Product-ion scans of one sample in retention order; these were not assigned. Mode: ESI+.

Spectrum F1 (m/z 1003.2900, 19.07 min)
picco 357.033: 198
picco 430.065: 183
picco 431.053: 330
picco 432.046: 213
picco 433.060: 151
picco 505.087: 292
picco 506.081: 279
picco 507.062: 144
picco 967.301: 456
picco 968.157: 999

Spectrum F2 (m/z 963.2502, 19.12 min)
picco 281.058: 494
picco 282.120: 236
picco 355.253: 333
picco 429.149: 717
picco 430.086: 516
picco 503.185: 548
picco 504.073: 237
picco 806.596: 658
picco 876.981: 999
picco 890.784: 332

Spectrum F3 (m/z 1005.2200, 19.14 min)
picco 432.125: 185
picco 506.165: 179
picco 969.322: 438
picco 970.202: 999

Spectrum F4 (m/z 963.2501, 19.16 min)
picco 281.107: 430
picco 299.098: 164
picco 341.034: 146
picco 355.161: 292
picco 429.086: 856
picco 503.201: 999
picco 878.348: 149
picco 902.533: 264
picco 945.886: 496
picco 946.638: 238

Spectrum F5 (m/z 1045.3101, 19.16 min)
picco 832.138: 44
picco 906.022: 138
picco 993.190: 49
picco 994.136: 999
picco 1010.105: 114
picco 1028.298: 58

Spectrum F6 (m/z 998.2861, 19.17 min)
picco 149.044: 120
picco 223.064: 131
picco 266.999: 241
picco 281.051: 449
picco 285.009: 300
picco 299.061: 178
picco 341.017: 564
picco 355.070: 999
picco 359.028: 252
picco 429.087: 126

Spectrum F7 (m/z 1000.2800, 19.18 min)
picco 355.043: 186
picco 357.130: 138
picco 429.060: 274
picco 430.204: 175
picco 431.182: 207
picco 503.178: 231
picco 504.123: 214
picco 505.147: 251
picco 963.774: 132
picco 965.105: 999

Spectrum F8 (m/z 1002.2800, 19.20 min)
picco 149.044: 341
picco 266.997: 333
picco 281.050: 470
picco 283.048: 302
picco 341.018: 315
picco 342.018: 367
picco 343.015: 580
picco 355.070: 764
picco 356.070: 537
picco 357.068: 999

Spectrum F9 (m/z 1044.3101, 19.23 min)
picco 846.920: 89
picco 904.356: 120
picco 905.338: 91
picco 919.200: 191
picco 984.608: 103
picco 986.506: 189
picco 993.107: 999
picco 1008.990: 756
picco 1027.224: 167
picco 1028.174: 177

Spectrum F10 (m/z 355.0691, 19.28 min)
picco 263.259: 50
picco 266.975: 999
picco 268.136: 46
picco 268.986: 50
picco 284.885: 292
picco 295.210: 80
picco 296.153: 42
picco 337.333: 51
picco 339.092: 76

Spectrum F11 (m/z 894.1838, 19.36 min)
picco 147.066: 332
picco 149.045: 580
picco 221.084: 374
picco 281.051: 182
picco 400.984: 171
picco 460.951: 307
picco 534.970: 429
picco 594.936: 664
picco 608.990: 107
picco 668.956: 999

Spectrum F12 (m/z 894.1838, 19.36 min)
picco 757.038: 97
picco 845.090: 364
picco 859.109: 999
picco 861.128: 128
picco 877.068: 539

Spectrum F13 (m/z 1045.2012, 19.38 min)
picco 907.236: 54
picco 994.493: 170
picco 995.142: 999
picco 1010.559: 133
picco 1011.220: 264

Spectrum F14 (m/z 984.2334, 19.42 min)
picco 711.071: 45
picco 727.217: 60
picco 845.179: 68
picco 877.008: 228
picco 965.366: 68
picco 966.555: 278
picco 967.178: 999

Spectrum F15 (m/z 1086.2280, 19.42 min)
picco 835.342: 358
picco 942.604: 311
picco 944.721: 321
picco 969.441: 693
picco 971.519: 767
picco 986.753: 515
picco 1002.536: 999
picco 1027.721: 891
picco 1050.567: 350
picco 1051.837: 319

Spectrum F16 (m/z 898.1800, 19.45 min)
picco 761.123: 61
picco 775.186: 61
picco 791.122: 118
picco 849.031: 345
picco 862.078: 87
picco 863.155: 999
picco 865.112: 164
picco 880.121: 98
picco 881.139: 895
picco 881.795: 45

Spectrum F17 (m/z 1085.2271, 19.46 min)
picco 738.385: 431
picco 806.659: 860
picco 948.687: 492
picco 950.823: 425
picco 970.647: 510
picco 1001.546: 999
picco 1028.526: 611
picco 1036.538: 361
picco 1050.422: 460
picco 1069.249: 560

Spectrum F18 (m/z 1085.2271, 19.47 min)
picco 806.659: 373
picco 967.737: 649
picco 969.557: 478
picco 1000.001: 433
picco 1000.685: 999
picco 1027.599: 724
picco 1049.541: 403
picco 1063.519: 499
picco 1066.703: 305
picco 1077.041: 372

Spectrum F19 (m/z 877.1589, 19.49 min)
picco 509.245: 98
picco 757.024: 142
picco 771.099: 999
picco 787.117: 648
picco 789.071: 195
picco 806.670: 84
picco 841.616: 109
picco 845.147: 305
picco 859.068: 524
picco 860.014: 146

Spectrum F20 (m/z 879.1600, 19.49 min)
picco 181.026: 76
picco 313.119: 160
picco 369.182: 214
picco 391.224: 192
picco 557.205: 253
picco 579.380: 999
picco 613.268: 539
picco 669.330: 339
picco 790.890: 44

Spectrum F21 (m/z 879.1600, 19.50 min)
picco 579.395: 999
picco 613.329: 84
picco 669.345: 245
picco 773.111: 93
picco 789.082: 65
picco 823.463: 261
picco 861.163: 83

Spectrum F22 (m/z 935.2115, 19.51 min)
picco 679.341: 427
picco 806.574: 999
picco 807.658: 844
picco 814.789: 387
picco 847.052: 803
picco 849.889: 645
picco 850.696: 436
picco 877.561: 419
picco 879.601: 670
picco 917.776: 374

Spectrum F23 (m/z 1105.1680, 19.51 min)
picco 781.785: 360
picco 822.525: 349
picco 892.638: 395
picco 1024.414: 523
picco 1042.524: 538
picco 1067.851: 450
picco 1069.951: 807
picco 1070.714: 999
picco 1072.979: 681
picco 1088.177: 851

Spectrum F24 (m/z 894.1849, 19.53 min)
picco 771.047: 195
picco 786.419: 69
picco 787.109: 441
picco 845.083: 124
picco 859.086: 197
picco 861.105: 53
picco 876.227: 226
picco 877.118: 999

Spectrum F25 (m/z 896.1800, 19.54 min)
picco 772.297: 43
picco 773.115: 151
picco 788.909: 538
picco 847.075: 127
picco 861.073: 131
picco 863.077: 52
picco 878.500: 420
picco 879.165: 999

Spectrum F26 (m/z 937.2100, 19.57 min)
picco 605.432: 54
picco 721.431: 61
picco 822.549: 59
picco 849.270: 77
picco 851.657: 99
picco 852.619: 254
picco 856.519: 75
picco 878.599: 115
picco 879.659: 999
picco 919.859: 62

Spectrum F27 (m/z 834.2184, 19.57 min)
picco 184.073: 999
picco 223.064: 166
picco 225.043: 60
picco 266.999: 112
picco 281.051: 261
picco 285.010: 132
picco 299.062: 125
picco 341.018: 147
picco 355.070: 609
picco 359.029: 77

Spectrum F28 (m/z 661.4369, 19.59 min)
picco 493.250: 243
picco 549.313: 829
picco 605.375: 999
picco 661.438: 494

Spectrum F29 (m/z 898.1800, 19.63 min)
picco 775.184: 71
picco 789.145: 56
picco 790.079: 63
picco 791.170: 259
picco 840.649: 114
picco 849.008: 77
picco 879.452: 75
picco 881.001: 999

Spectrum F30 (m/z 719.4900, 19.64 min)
picco 184.036: 999
picco 185.094: 84
picco 701.579: 59

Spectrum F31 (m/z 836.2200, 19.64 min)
picco 184.073: 999
picco 185.077: 155
picco 223.064: 229
picco 281.051: 369
picco 285.010: 173
picco 299.061: 158
picco 341.016: 214
picco 355.070: 553
picco 356.070: 257
picco 357.067: 421

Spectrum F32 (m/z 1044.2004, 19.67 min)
picco 905.148: 261
picco 921.098: 117
picco 936.628: 53
picco 937.293: 57
picco 993.031: 564
picco 1007.956: 77
picco 1009.077: 999
picco 1026.117: 44
picco 1027.057: 131

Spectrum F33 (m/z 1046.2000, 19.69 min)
picco 907.126: 315
picco 923.211: 160
picco 938.520: 83
picco 939.281: 218
picco 961.548: 70
picco 995.262: 702
picco 1010.562: 434
picco 1011.218: 999
picco 1028.291: 68
picco 1029.152: 226

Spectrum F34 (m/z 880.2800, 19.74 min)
picco 355.024: 369
picco 356.020: 181
picco 357.015: 264
picco 429.048: 77
picco 431.006: 85
picco 503.084: 63
picco 505.052: 124
picco 579.098: 115
picco 815.780: 114
picco 817.067: 999

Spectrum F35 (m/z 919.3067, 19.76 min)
picco 221.121: 232
picco 831.113: 999
picco 833.099: 247
picco 833.753: 629
picco 834.647: 691
picco 861.311: 405
picco 862.643: 689
picco 863.618: 654
picco 883.179: 330
picco 901.516: 554

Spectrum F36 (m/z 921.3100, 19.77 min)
picco 759.179: 189
picco 831.210: 219
picco 833.127: 999
picco 860.355: 184
picco 861.362: 439
picco 862.835: 290
picco 864.200: 366
picco 902.780: 340
picco 903.547: 204
picco 905.144: 711

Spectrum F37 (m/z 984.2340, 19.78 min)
picco 147.065: 317
picco 149.045: 566
picco 221.084: 327
picco 281.051: 521
picco 341.017: 548
picco 355.070: 725
picco 400.984: 999
picco 415.036: 339
picco 460.951: 394
picco 475.002: 659

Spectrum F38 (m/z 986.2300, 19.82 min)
picco 355.081: 149
picco 491.068: 135
picco 639.050: 156
picco 655.102: 218
picco 712.096: 138
picco 713.145: 346
picco 729.090: 399
picco 848.795: 137
picco 950.592: 999
picco 951.212: 834

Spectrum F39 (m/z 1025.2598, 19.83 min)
picco 907.753: 250
picco 908.600: 372
picco 909.746: 245
picco 940.979: 666
picco 941.585: 347
picco 966.639: 999
picco 968.624: 494
picco 989.705: 387
picco 990.542: 534
picco 1008.753: 463

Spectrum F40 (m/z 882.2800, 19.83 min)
picco 355.062: 236
picco 356.116: 202
picco 357.126: 350
picco 358.128: 150
picco 447.077: 144
picco 505.203: 143
picco 507.143: 122
picco 817.653: 198
picco 818.617: 314
picco 819.325: 999

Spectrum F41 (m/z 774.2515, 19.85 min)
picco 184.073: 999
picco 185.077: 135
picco 223.063: 104
picco 266.998: 128
picco 281.051: 315
picco 285.009: 131
picco 299.062: 129
picco 341.017: 291
picco 355.070: 858
picco 359.027: 156

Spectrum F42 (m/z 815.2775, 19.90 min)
picco 184.180: 44
picco 755.563: 987
picco 756.522: 999
picco 757.687: 145
picco 796.722: 282
picco 797.598: 212

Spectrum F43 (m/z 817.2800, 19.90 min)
picco 594.948: 190
picco 595.947: 124
picco 711.173: 466
picco 727.218: 380
picco 729.017: 526
picco 757.525: 999
picco 758.609: 679
picco 785.117: 138
picco 798.862: 254
picco 800.869: 132

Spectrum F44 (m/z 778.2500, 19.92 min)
picco 357.145: 426
picco 371.225: 505
picco 372.095: 480
picco 373.099: 999
picco 374.174: 438
picco 375.132: 388
picco 431.179: 442
picco 447.084: 977
picco 448.187: 568
picco 449.190: 644

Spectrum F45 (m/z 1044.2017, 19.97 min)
picco 906.119: 96
picco 960.672: 59
picco 985.461: 51
picco 986.728: 43
picco 993.258: 134
picco 994.074: 792
picco 1008.851: 78
picco 1009.972: 999
picco 1010.984: 62
picco 1027.813: 105

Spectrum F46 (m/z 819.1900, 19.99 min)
picco 624.963: 159
picco 638.633: 143
picco 699.076: 257
picco 712.105: 178
picco 713.064: 999
picco 729.111: 558
picco 759.618: 206
picco 787.138: 363
picco 801.211: 251
picco 803.262: 103

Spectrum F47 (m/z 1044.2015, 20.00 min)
picco 890.959: 60
picco 904.967: 129
picco 959.515: 82
picco 983.774: 58
picco 986.388: 103
picco 993.045: 852
picco 1008.077: 123
picco 1009.070: 999
picco 1025.824: 92
picco 1027.026: 191

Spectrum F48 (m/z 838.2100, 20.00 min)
picco 98.992: 155
picco 115.890: 190
picco 136.085: 170
picco 184.073: 999
picco 224.922: 168
picco 375.115: 156
picco 509.607: 160
picco 523.699: 155
picco 618.971: 170
picco 669.097: 154

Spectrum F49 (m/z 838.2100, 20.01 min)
picco 715.235: 57
picco 731.236: 58
picco 753.641: 56
picco 788.611: 65
picco 789.315: 89
picco 803.266: 58
picco 805.282: 57
picco 819.312: 71
picco 820.641: 306
picco 821.269: 999

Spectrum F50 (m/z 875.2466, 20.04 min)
picco 756.586: 63
picco 757.581: 95
picco 790.543: 398
picco 814.821: 42
picco 815.626: 113
picco 816.615: 999
picco 817.607: 755
picco 839.470: 52
picco 857.720: 47

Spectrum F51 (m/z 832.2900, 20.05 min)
picco 281.023: 83
picco 355.057: 54
picco 429.022: 130
picco 445.064: 46
picco 503.022: 320
picco 649.549: 182
picco 741.054: 315
picco 772.695: 45
picco 773.510: 999

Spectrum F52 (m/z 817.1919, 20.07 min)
picco 622.951: 82
picco 696.986: 123
picco 711.063: 494
picco 727.002: 270
picco 756.592: 168
picco 757.511: 999
picco 758.497: 504
picco 785.147: 136
picco 799.139: 109

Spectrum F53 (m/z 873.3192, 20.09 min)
picco 518.421: 100
picco 530.488: 88
picco 616.234: 87
picco 756.609: 212
picco 757.540: 999
picco 792.678: 140
picco 813.445: 564
picco 814.445: 323
picco 815.452: 105
picco 855.568: 106

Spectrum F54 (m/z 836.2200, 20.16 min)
picco 184.012: 999
picco 185.039: 144
picco 478.352: 172
picco 479.336: 52
picco 579.239: 153
picco 580.218: 65

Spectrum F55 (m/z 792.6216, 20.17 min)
picco 104.107: 49
picco 184.073: 370
picco 250.253: 107
picco 262.253: 999
picco 280.263: 107
picco 478.329: 96

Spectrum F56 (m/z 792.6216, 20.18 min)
picco 184.105: 77
picco 262.224: 453
picco 478.313: 168
picco 612.605: 999
picco 614.618: 118
picco 630.591: 354
picco 651.520: 77
picco 734.646: 83
picco 756.654: 45
picco 774.589: 187

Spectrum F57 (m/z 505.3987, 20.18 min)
picco 146.021: 401
picco 149.044: 999
picco 175.870: 400
picco 198.881: 342
picco 218.204: 426
picco 267.063: 393
picco 272.783: 395
picco 276.140: 412
picco 281.052: 418
picco 283.053: 605

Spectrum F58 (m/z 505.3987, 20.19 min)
picco 281.084: 465
picco 282.158: 195
picco 283.009: 622
picco 407.395: 191
picco 445.306: 183
picco 447.400: 424
picco 449.400: 192
picco 487.512: 628
picco 488.317: 999
picco 497.073: 924

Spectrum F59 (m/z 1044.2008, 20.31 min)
picco 832.058: 450
picco 849.713: 142
picco 903.781: 132
picco 906.036: 297
picco 937.080: 131
picco 938.054: 532
picco 994.173: 999
picco 1009.528: 248
picco 1010.180: 844
picco 1027.874: 163

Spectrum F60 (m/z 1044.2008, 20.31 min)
picco 831.120: 382
picco 905.000: 310
picco 937.018: 917
picco 993.119: 968
picco 1008.257: 158
picco 1009.114: 999
picco 1024.668: 126
picco 1025.705: 195
picco 1026.687: 190
picco 1027.786: 166

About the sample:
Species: Homo sapiens
MS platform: LTQ Velos ETD
Clinical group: reference population (no known metabolic disease)
Material: cerebrospinal fluid
Method: lipidomics LC-MS/MS positive mode
Project: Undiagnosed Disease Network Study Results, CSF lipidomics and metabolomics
